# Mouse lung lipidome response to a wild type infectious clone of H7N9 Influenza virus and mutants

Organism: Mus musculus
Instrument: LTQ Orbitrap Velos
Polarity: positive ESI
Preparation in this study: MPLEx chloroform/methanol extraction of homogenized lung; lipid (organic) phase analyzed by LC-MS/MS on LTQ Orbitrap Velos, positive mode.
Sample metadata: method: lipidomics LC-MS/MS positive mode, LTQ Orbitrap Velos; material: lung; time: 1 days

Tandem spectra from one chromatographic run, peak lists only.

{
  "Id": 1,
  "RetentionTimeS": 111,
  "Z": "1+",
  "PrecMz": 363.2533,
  "x": [346.2153, 345.2239, 327.3664, 321.8455, 318.3486, 305.1425, 299.2300, 265.0789, 247.0364, 245.2395, 239.2040, 233.1924, 205.0535, 148.9655, 99.0848],
  "rel": [10, 14, 3, 9, 4, 3, 3, 13, 100, 3, 2, 2, 8, 13, 35]
}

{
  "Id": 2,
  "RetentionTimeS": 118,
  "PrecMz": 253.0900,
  "x": [235.9826, 235.1780, 225.2047, 217.2382, 210.9963, 208.9681, 207.9141, 196.9677, 195.1126, 193.1696, 181.0937, 171.1850, 161.1848, 157.1060, 155.1120, 152.0725, 151.1901, 143.0320, 139.1030, 137.1436, 135.0390],
  "rel": [6, 100, 11, 21, 17, 4, 2, 10, 16, 11, 3, 3, 3, 2, 3, 3, 4, 3, 4, 9, 3]
}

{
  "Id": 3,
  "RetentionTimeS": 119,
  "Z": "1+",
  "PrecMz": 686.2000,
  "x": [669.3079, 653.2902, 641.6211, 623.3558, 447.1375, 431.1013, 430.0453, 429.1002, 387.0327, 371.1349, 370.0052, 357.1727, 356.1711, 355.0327, 343.0939, 341.9877, 341.0863, 267.0530],
  "rel": [3, 5, 3, 4, 3, 100, 40, 46, 2, 9, 2, 14, 11, 17, 15, 9, 9, 2]
}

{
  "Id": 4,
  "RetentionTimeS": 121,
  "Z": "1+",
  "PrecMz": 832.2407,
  "x": [548.5869, 415.0372, 400.9830, 398.2416, 359.0277, 355.0701, 341.0179, 299.0619, 296.8890, 285.0101, 281.0521, 267.0023, 250.3042, 239.0960, 232.1693, 225.0437, 221.0848, 221.0643, 167.1161, 149.0445, 142.8568, 131.0097, 122.1170],
  "rel": [7, 22, 7, 7, 25, 100, 18, 38, 7, 25, 35, 8, 5, 16, 5, 18, 45, 5, 6, 30, 5, 5, 6]
}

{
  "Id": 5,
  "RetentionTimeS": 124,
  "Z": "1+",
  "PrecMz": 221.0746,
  "x": [204.0560, 203.1996, 193.1873, 180.1579, 179.1074, 178.1780, 177.1761, 176.0529, 165.0785, 163.1740, 161.9734, 161.1856, 151.1245, 145.1402, 133.1491, 127.1034, 109.1500, 96.0234],
  "rel": [11, 100, 11, 19, 7, 3, 9, 25, 24, 13, 5, 72, 18, 2, 3, 6, 4, 6]
}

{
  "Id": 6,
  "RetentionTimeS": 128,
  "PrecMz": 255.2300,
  "x": [238.1206, 237.1198, 227.7581, 219.2029, 209.2114, 201.1974, 195.1478, 141.1169, 127.0498, 125.0524, 123.1326],
  "rel": [11, 100, 4, 15, 4, 4, 7, 2, 3, 3, 4]
}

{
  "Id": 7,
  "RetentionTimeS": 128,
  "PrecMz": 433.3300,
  "x": [381.8524, 322.9153, 316.7389, 254.9409, 210.9500, 208.9530, 152.9827, 149.0235, 128.8406, 98.9842],
  "rel": [2, 3, 2, 2, 21, 20, 2, 4, 2, 100]
}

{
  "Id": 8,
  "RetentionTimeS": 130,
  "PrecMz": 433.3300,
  "x": [416.2016, 415.4159, 411.1529, 397.3221, 392.7708, 391.7348, 389.2096, 388.2508, 375.1187, 370.1744, 359.4296, 353.7065, 352.1213, 344.8624, 323.9481, 322.8598, 321.8816, 320.8672, 320.0540, 318.8393, 307.1470, 293.2067, 288.9160, 275.0340, 268.9962, 252.1293, 237.0869, 211.0268, 208.9782, 148.9865, 141.0135, 127.0942, 98.9953],
  "rel": [16, 13, 4, 3, 5, 9, 6, 9, 3, 7, 3, 3, 4, 8, 3, 68, 11, 100, 3, 9, 9, 8, 22, 17, 9, 2, 3, 8, 6, 4, 15, 13, 2]
}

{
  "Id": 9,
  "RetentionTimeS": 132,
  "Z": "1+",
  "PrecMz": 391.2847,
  "x": [373.2086, 279.9779, 279.1096, 261.0746, 166.9887, 148.9412, 113.0170],
  "rel": [2, 3, 95, 23, 16, 100, 39]
}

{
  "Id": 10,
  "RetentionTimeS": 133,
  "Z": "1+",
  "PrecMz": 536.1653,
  "x": [503.1073, 415.0370, 359.0287, 355.0703, 344.9765, 341.0179, 326.9657, 299.0620, 281.0513, 239.0946, 225.0430, 223.0633, 221.0844, 167.0554, 149.0449, 147.0657],
  "rel": [2, 50, 16, 3, 24, 12, 9, 100, 90, 5, 4, 11, 13, 12, 62, 6]
}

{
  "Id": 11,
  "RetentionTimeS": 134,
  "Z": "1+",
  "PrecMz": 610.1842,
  "x": [489.0529, 418.9951, 415.0365, 400.9849, 355.0699, 344.9765, 299.0620, 285.0098, 281.0515, 266.9990, 239.0948, 221.0842, 167.0554, 149.0449],
  "rel": [3, 6, 10, 12, 100, 5, 16, 31, 13, 7, 13, 25, 2, 17]
}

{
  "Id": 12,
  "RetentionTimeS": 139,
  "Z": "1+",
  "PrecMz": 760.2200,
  "x": [752.0364, 742.8837, 715.5883, 698.7679, 679.4369, 666.4321, 575.5306, 564.7653, 563.9906, 519.1854, 505.1826, 504.1165, 503.1742, 457.5101, 446.1785, 431.0953, 430.1163, 429.1037, 427.2995, 416.8886, 371.1729, 357.1150, 356.1923, 355.0877, 343.1161, 342.0446, 341.0016, 296.0688, 283.9020, 283.0535, 282.1066, 281.0467, 269.0213, 267.0378, 223.2302, 222.2051],
  "rel": [9, 10, 11, 5, 6, 5, 21, 5, 3, 9, 100, 25, 25, 5, 5, 43, 15, 29, 6, 6, 14, 16, 5, 11, 5, 6, 16, 3, 5, 62, 40, 62, 4, 5, 5, 4]
}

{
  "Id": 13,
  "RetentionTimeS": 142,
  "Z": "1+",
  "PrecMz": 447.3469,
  "x": [431.1172, 430.1448, 429.1612, 412.8598, 411.3419, 402.2874, 384.3851, 365.3559, 307.1435, 289.1902, 149.0972, 141.1544, 85.0586],
  "rel": [57, 6, 6, 2, 3, 12, 6, 3, 27, 100, 6, 59, 17]
}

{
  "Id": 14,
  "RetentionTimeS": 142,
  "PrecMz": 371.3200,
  "x": [353.0440, 329.0074, 310.9959, 268.9497, 196.0392, 195.0359, 159.0153, 147.0650, 129.0546, 118.9838, 116.9680, 111.0441, 101.0598],
  "rel": [3, 8, 10, 8, 4, 100, 3, 3, 12, 2, 15, 12, 6]
}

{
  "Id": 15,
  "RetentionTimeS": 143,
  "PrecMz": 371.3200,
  "x": [355.8004, 355.0682, 353.2252, 330.7879, 330.0938, 329.0678, 312.9849, 295.0869, 259.1556, 241.0663, 195.0079, 147.0100, 129.0096, 111.1061],
  "rel": [3, 19, 7, 2, 3, 28, 3, 4, 100, 33, 6, 27, 19, 5]
}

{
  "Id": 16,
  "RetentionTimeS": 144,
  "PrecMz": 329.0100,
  "x": [312.0406, 311.0653, 288.0443, 284.2017, 283.1183, 273.1177, 253.8947, 252.9183, 250.9426, 176.9742, 174.9690],
  "rel": [2, 10, 2, 4, 5, 2, 2, 100, 52, 4, 10]
}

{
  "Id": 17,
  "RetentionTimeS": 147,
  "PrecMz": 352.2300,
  "x": [335.2767, 334.2590, 324.2995, 316.2817, 311.8637, 310.8044, 307.2372, 298.1851, 293.9030, 293.0059, 292.0833, 289.0955, 282.1620, 279.0762, 278.1509, 277.1848, 237.2097, 235.1132, 231.1180, 221.0684, 218.9573, 201.2115, 176.9299, 173.0974, 159.1006, 157.1044, 142.1054, 139.1296, 136.9411, 133.0764, 123.0869, 115.1310, 112.1104, 101.0800, 99.0542, 79.1011],
  "rel": [41, 100, 6, 7, 19, 23, 41, 5, 5, 6, 12, 81, 7, 6, 16, 7, 5, 4, 9, 5, 6, 4, 5, 10, 18, 8, 5, 7, 6, 4, 12, 4, 4, 21, 13, 4]
}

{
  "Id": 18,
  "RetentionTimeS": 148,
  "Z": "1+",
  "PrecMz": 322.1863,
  "x": [305.1113, 304.1914, 286.1785, 280.2069, 278.0911, 277.0153, 263.2563, 259.0008, 241.2272, 228.0889, 194.1394, 173.0544],
  "rel": [18, 16, 5, 3, 6, 100, 2, 9, 4, 3, 2, 3]
}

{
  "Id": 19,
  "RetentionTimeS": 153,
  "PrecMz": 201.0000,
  "x": [185.0330, 177.9807, 175.0377, 173.9935, 170.0098, 160.0130, 159.9702, 159.0064, 157.0271, 142.0036, 136.9543, 133.9909, 118.9675, 115.9804, 100.9568],
  "rel": [3, 27, 2, 2, 3, 5, 100, 6, 22, 10, 3, 5, 11, 5, 6]
}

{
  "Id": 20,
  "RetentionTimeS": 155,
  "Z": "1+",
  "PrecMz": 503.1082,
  "x": [486.3289, 485.3624, 461.7997, 459.2161, 458.4407, 457.7192, 449.4655, 444.1278, 440.4151, 439.4568, 429.1723, 419.3590, 415.2129, 412.4252, 397.2482, 380.3067, 355.1290, 346.2610, 341.1319, 339.1625, 327.0538, 324.2182, 313.2248, 300.3672, 286.2242, 281.9845, 281.0989, 269.1971, 253.1015, 252.1531, 242.1134, 221.1263, 219.1928, 195.0924, 154.0522, 120.0924],
  "rel": [31, 10, 5, 2, 7, 18, 10, 6, 35, 14, 6, 6, 17, 10, 5, 3, 3, 3, 28, 4, 16, 3, 4, 6, 10, 5, 100, 8, 4, 4, 4, 6, 3, 5, 5, 3]
}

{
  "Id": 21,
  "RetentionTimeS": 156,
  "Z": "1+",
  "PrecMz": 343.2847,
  "x": [327.9753, 327.0025, 326.1317, 325.2537, 307.2779, 301.7654, 299.1307, 298.2050, 287.1221, 285.2919, 282.2382, 280.3168, 277.3045, 269.2435, 267.7448, 263.0363, 260.9754, 243.1273, 240.2600, 238.2052, 232.0617, 231.1852, 229.1992, 203.0412, 183.2379, 181.0131, 168.9877, 165.0296, 143.0095, 125.0392, 119.0478, 111.0421, 101.0264],
  "rel": [8, 5, 41, 57, 10, 23, 10, 44, 14, 4, 4, 10, 14, 7, 4, 21, 10, 49, 64, 4, 8, 100, 5, 6, 4, 8, 3, 7, 9, 2, 44, 8, 16]
}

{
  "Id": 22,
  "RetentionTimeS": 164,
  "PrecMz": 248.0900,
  "x": [248.0901, 231.8029, 206.0795, 205.0278, 204.1005, 204.0365, 203.0119, 202.0217, 189.0756, 188.0492, 171.0420, 169.0269, 160.0373, 160.0181, 145.0276, 143.8376, 143.0113, 103.0388],
  "rel": [100, 1, 3, 25, 1, 2, 4, 1, 4, 2, 2, 2, 2, 2, 1, 1, 1, 1]
}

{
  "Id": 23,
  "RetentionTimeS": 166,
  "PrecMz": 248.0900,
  "x": [230.8534, 220.1447, 206.0797, 205.0541, 204.1032, 192.0983, 189.0800, 156.0207, 155.1003, 144.8945, 138.0342, 135.9911, 84.9869],
  "rel": [87, 15, 45, 100, 70, 12, 57, 5, 11, 25, 7, 4, 3]
}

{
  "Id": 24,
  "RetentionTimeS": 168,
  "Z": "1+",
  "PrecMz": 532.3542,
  "x": [532.3553, 487.2976, 431.2351, 375.1726, 319.1097],
  "rel": [5, 28, 78, 100, 5]
}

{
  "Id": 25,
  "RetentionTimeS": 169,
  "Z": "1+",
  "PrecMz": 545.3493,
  "x": [529.2314, 528.3642, 527.3268, 526.4509, 513.3895, 512.3337, 510.3371, 509.5480, 503.4633, 502.3304, 501.3221, 500.2238, 499.3528, 490.3575, 489.2054, 487.0810, 485.3863, 482.2530, 465.9397, 464.3370, 446.9341, 445.1538, 420.2762, 414.3206, 413.1822, 405.1819, 380.3583, 377.1863, 373.2837, 359.1841, 356.1238, 343.0176, 340.1352, 331.1835, 330.2118, 315.1577],
  "rel": [14, 25, 100, 15, 13, 23, 9, 12, 25, 20, 17, 89, 20, 10, 24, 12, 13, 58, 16, 40, 18, 11, 9, 16, 12, 10, 8, 14, 19, 9, 11, 8, 12, 11, 8, 11]
}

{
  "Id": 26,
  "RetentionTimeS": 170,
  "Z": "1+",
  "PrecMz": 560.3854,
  "x": [543.3334, 542.3834, 541.5676, 532.3998, 528.3769, 525.5350, 515.4010, 510.3017, 504.3914, 503.1689, 502.3829, 497.3902, 487.3840, 480.3411, 479.3458, 476.1367, 462.1753, 461.2800, 459.8560, 452.4928, 451.3293, 435.2371, 431.2524, 417.3033, 412.9441, 403.3261, 402.4689, 387.0811, 375.2757, 361.3504, 360.3367, 358.2548, 349.9736, 295.3242, 267.1646, 227.2026],
  "rel": [26, 88, 12, 10, 23, 9, 58, 13, 13, 12, 11, 89, 100, 14, 30, 11, 17, 9, 7, 7, 12, 13, 17, 11, 8, 12, 8, 7, 7, 15, 9, 8, 10, 10, 11, 7]
}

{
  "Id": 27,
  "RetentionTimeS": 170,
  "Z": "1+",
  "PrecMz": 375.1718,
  "x": [375.1726, 319.1098, 263.0470],
  "rel": [19, 85, 100]
}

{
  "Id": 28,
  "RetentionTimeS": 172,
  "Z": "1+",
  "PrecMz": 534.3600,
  "x": [534.3568, 532.3536, 489.3031, 488.2966, 487.2816, 474.2385, 442.8221, 437.8625, 433.2404, 432.2393, 431.2285, 428.7192, 414.3605, 407.7899, 377.1784, 376.1754, 375.1760, 372.6584, 363.0329, 359.1172, 297.2689, 286.9835, 124.1252, 99.0963],
  "rel": [8, 4, 36, 9, 3, 3, 3, 3, 100, 44, 10, 3, 3, 3, 96, 69, 11, 3, 3, 4, 3, 2, 3, 3]
}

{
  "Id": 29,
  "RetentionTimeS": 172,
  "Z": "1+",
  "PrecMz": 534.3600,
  "x": [489.3254, 488.3671, 487.4320, 433.2457, 432.2670],
  "rel": [100, 36, 2, 19, 12]
}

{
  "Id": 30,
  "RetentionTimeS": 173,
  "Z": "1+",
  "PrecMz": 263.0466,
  "x": [245.8859, 245.0993, 234.1244, 231.1177, 221.8988, 221.0965, 220.1608, 218.8620, 217.2186, 207.1241, 205.8766, 204.9888, 203.2197, 199.1132, 195.0504, 189.2086, 187.9882, 185.1834, 183.1120, 182.1796, 181.0183, 164.0989, 155.1265, 149.1298, 147.8575, 147.0276, 144.9368, 135.0016, 113.0450, 101.0348],
  "rel": [11, 100, 6, 8, 13, 4, 2, 2, 5, 14, 4, 9, 9, 6, 4, 11, 11, 3, 8, 4, 5, 3, 4, 9, 5, 4, 4, 5, 3, 2]
}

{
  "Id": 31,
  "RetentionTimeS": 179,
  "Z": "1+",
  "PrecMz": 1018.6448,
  "x": [1001.4789, 1000.5132, 991.2874, 982.5385, 970.6729, 963.5857, 962.3073, 961.4501, 950.5343, 925.9451, 891.2031, 868.5632, 865.5731, 857.3488, 846.7352, 833.6857, 817.0071, 803.1747, 743.5449, 734.4214, 718.5419, 693.4617, 685.3557, 668.1959, 650.4277, 634.4281, 571.0525, 570.3374, 569.3426, 533.2394, 532.1182, 502.4219, 474.5281, 469.3369, 434.2064, 329.0293],
  "rel": [75, 100, 7, 11, 9, 34, 7, 9, 9, 10, 18, 10, 9, 10, 9, 7, 13, 6, 7, 11, 10, 10, 6, 10, 7, 10, 14, 44, 34, 40, 12, 11, 11, 6, 8, 11]
}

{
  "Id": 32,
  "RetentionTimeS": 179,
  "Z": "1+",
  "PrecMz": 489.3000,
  "x": [481.3580, 471.2634, 444.8726, 433.2288, 406.7224, 377.1783, 376.1755, 375.1744, 345.3606, 344.9618, 321.1154, 320.1129, 319.1081, 286.0598, 265.0528, 264.0500, 263.0454, 253.7836, 240.1310, 159.1281, 125.1452, 109.1035, 93.8971],
  "rel": [2, 4, 3, 3, 2, 100, 61, 9, 2, 2, 56, 63, 20, 2, 10, 14, 12, 2, 2, 3, 2, 3, 2]
}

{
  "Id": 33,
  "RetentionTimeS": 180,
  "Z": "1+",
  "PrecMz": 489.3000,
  "x": [471.3103, 434.1538, 433.2731, 432.3235, 431.3551, 377.2092, 376.2308],
  "rel": [2, 3, 100, 31, 3, 10, 7]
}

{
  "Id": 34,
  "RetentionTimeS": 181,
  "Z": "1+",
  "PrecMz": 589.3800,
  "x": [581.1940, 572.2959, 571.2537, 557.1298, 554.3543, 553.4352, 548.1862, 545.5414, 544.5202, 533.2402, 529.3726, 526.4099, 517.4989, 509.3289, 508.4169, 490.5440, 488.2384, 487.3904, 451.2857, 449.0876, 435.2393, 433.2162, 390.4687],
  "rel": [2, 10, 100, 4, 6, 3, 27, 3, 7, 6, 5, 5, 3, 3, 4, 2, 5, 3, 2, 16, 5, 2, 2]
}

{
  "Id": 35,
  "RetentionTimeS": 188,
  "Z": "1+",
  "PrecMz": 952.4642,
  "x": [952.4646, 935.8402, 934.6613, 934.0159, 923.0309, 922.0471, 920.3386, 917.9393, 916.5876, 909.5948, 908.2545, 896.5322, 876.5911, 865.5918, 850.9370, 848.9822, 820.2992, 819.3579, 792.4789, 790.6171, 746.4760, 720.7273, 710.5717, 696.3419, 695.5238, 667.2317, 637.6165, 635.6852, 633.7231, 614.3764, 612.0219, 604.8353, 590.7285, 521.4800, 466.2968, 370.1210],
  "rel": [49, 15, 100, 18, 6, 10, 7, 7, 14, 7, 20, 13, 13, 15, 6, 12, 7, 7, 11, 6, 9, 6, 24, 6, 7, 7, 10, 6, 7, 10, 14, 6, 9, 8, 7, 6]
}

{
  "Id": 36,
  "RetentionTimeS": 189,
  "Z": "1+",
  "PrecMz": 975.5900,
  "x": [960.0350, 958.7507, 957.5785, 947.6537, 945.5842, 939.3357, 931.8234, 917.3765, 898.4550, 876.6237, 863.4172, 842.5328, 821.9485, 810.6942, 779.6008, 745.6548, 732.3265, 715.4054, 707.1799, 628.5944, 615.1901, 490.0579, 489.3776, 488.3297, 487.3650, 466.2759, 434.1900, 433.2922, 432.3261, 431.3447, 377.2578, 376.1265, 375.2129, 320.1097, 319.1454, 262.9946],
  "rel": [5, 3, 50, 3, 3, 4, 5, 5, 3, 3, 14, 3, 4, 3, 4, 3, 4, 3, 3, 3, 3, 4, 59, 100, 50, 3, 3, 27, 40, 30, 25, 38, 39, 6, 17, 4]
}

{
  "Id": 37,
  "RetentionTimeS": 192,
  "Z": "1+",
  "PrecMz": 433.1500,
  "x": [424.8602, 423.8164, 416.2424, 415.1786, 397.3118, 389.2488, 388.3013, 377.9575, 377.1134, 376.1584, 375.2823, 370.2497, 335.1984, 322.9114, 321.9713, 320.9607, 279.0442, 244.9400, 223.0279, 215.0464],
  "rel": [7, 2, 30, 25, 2, 2, 3, 3, 100, 20, 3, 2, 13, 4, 2, 29, 18, 8, 6, 6]
}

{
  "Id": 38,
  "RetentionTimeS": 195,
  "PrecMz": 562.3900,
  "x": [553.9364, 551.0366, 545.2669, 544.3043, 531.2390, 530.4493, 527.4357, 526.6848, 518.5750, 517.2584, 516.3881, 509.5442, 502.3299, 501.3164, 499.3146, 489.3102, 488.4281, 487.4289, 483.4151, 481.4008, 441.3421, 432.2986, 431.2184, 426.3378, 362.2268, 349.9032, 329.2112, 327.2681, 314.2269, 289.2347, 281.8060, 195.1044, 171.1121, 165.1541, 157.0761, 123.1353],
  "rel": [62, 10, 57, 89, 8, 10, 17, 10, 10, 100, 10, 11, 15, 11, 71, 29, 11, 43, 12, 22, 13, 21, 11, 10, 8, 9, 9, 9, 10, 9, 8, 9, 9, 10, 9, 10]
}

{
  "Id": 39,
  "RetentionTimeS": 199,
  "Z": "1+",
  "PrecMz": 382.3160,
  "x": [382.3141, 365.2329, 364.3317, 350.3277, 347.3279, 346.3746, 338.2547, 337.2397, 336.2816, 326.2257, 323.2638, 322.1818, 319.1943, 283.2217, 175.0664, 103.0517],
  "rel": [5, 11, 35, 3, 3, 3, 6, 25, 3, 3, 2, 4, 3, 2, 59, 100]
}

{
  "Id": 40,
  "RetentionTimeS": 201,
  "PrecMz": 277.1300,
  "x": [260.2104, 259.3043, 249.1573, 246.9467, 245.1261, 241.1979, 236.0101, 235.2248, 234.1658, 233.1958, 232.1894, 231.1211, 221.0402, 219.2002, 217.1877, 211.1123, 205.2540, 203.0505, 202.2318, 201.1194, 200.0250, 199.0898, 191.1203, 187.0057, 179.1920, 165.1543, 161.1391, 157.1122, 151.0873, 148.9854, 145.0944, 144.1905, 141.1196, 137.1660, 123.1663, 121.1329],
  "rel": [19, 100, 4, 6, 36, 6, 6, 10, 5, 9, 13, 14, 8, 8, 11, 6, 7, 96, 69, 10, 5, 19, 5, 7, 4, 15, 5, 6, 9, 6, 4, 5, 7, 7, 5, 5]
}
